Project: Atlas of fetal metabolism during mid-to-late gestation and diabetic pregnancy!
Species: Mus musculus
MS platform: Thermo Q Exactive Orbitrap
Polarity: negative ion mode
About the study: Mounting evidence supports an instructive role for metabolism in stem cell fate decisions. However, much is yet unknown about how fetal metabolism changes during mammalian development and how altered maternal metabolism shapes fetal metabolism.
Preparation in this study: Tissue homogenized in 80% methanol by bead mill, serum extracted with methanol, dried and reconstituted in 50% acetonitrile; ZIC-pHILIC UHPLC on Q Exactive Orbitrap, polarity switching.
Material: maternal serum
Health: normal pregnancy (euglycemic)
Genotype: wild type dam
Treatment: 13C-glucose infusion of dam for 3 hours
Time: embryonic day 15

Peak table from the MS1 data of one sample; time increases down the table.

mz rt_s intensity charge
348.0955 311 3.3e4 -
166.1095 311 2.5e4 -
362.9902 311 2.3e4 -
315.0015 311 2.2e4 -
199.0239 314 1.8e5 -
259.1288 314 1.3e5 1
403.0119 314 9.8e4 -
125.0056 314 7.2e4 -
459.0474 314 6.3e4 -
293.1132 314 5.4e4 -
224.0366 314 4.9e4 -
429.0081 314 3.5e4 -
186.1122 314 3.0e4 -
326.9485 314 2.8e4 -
158.0443 314 2.8e4 -
296.2583 314 2.4e4 -
79.9648 314 2.3e4 -
200.0014 314 1.9e4 -
412.1192 314 1.9e4 -
155.0446 314 1.8e4 -
410.1237 317 4.5e5 -
303.0101 317 3.5e5 -
75.0072 317 3.5e5 -
477.0578 317 2.7e5 1
503.0541 317 2.4e5 1
406.0703 317 2.4e5 -
80.9727 317 2.1e5 -
225.0327 317 1.9e5 -
607.1108 317 1.7e5 1
547.0606 317 1.3e5 -
599.1251 317 1.2e5 1
437.0365 317 9.7e4 -
821.1517 317 9.0e4 -
78.9570 317 8.6e4 -
502.0577 317 6.9e4 -
422.1418 317 6.0e4 -
203.0293 317 6.0e4 -
89.0455 317 5.9e4 -
511.0395 317 5.8e4 -
99.7706 317 5.8e4 -
298.9620 317 5.7e4 -
163.0821 317 4.8e4 -
581.0309 317 4.6e4 -
182.9287 317 4.5e4 -
277.0138 317 4.2e4 -
376.0656 317 4.2e4 -
157.0602 317 4.1e4 -
810.2110 317 3.6e4 -
182.9438 317 3.6e4 -
485.0434 317 3.5e4 -
124.9540 317 3.5e4 -
323.0194 317 3.1e4 -
222.0215 317 2.9e4 -
536.1237 317 2.8e4 -
202.1185 317 2.4e4 -
738.1855 317 2.4e4 -
659.0619 317 2.2e4 -
424.0811 317 2.0e4 -
459.1728 317 1.9e4 -
199.0733 320 2.2e5 -
610.1677 320 2.0e5 1
182.9370 320 1.6e5 -
242.0770 320 1.6e5 -
199.0180 320 1.6e5 -
643.0888 320 1.3e5 -
146.0805 320 9.5e4 -
99.0067 320 7.6e4 -
716.2036 320 7.6e4 -
425.0773 320 7.4e4 -
637.0804 320 6.4e4 -
184.9332 320 5.2e4 -
172.0680 320 3.9e4 -
399.0303 320 3.6e4 -
510.0431 320 3.5e4 -
131.0225 320 3.2e4 -
161.0076 320 3.0e4 -
569.1619 320 2.4e4 -
497.0575 320 2.3e4 -
428.0517 320 2.2e4 -
199.1130 323 3.1e5 1
399.0515 323 2.1e5 1
182.8963 323 1.4e5 -
632.1705 323 1.3e5 1
629.0930 323 1.1e5 1
199.0513 323 9.6e4 -
399.2984 323 7.8e4 -
199.0959 323 7.0e4 -
843.1331 323 6.8e4 -
184.8924 323 4.9e4 -
832.1940 323 4.4e4 -
829.1360 323 4.1e4 -
510.1484 323 3.6e4 -
94.9542 323 3.3e4 -
628.0959 323 3.2e4 -
190.0705 323 3.0e4 -
190.9815 323 2.7e4 -
223.0601 323 2.3e4 -
363.1047 326 3.2e5 1
199.0210 326 1.1e5 -
99.0070 326 9.1e4 -
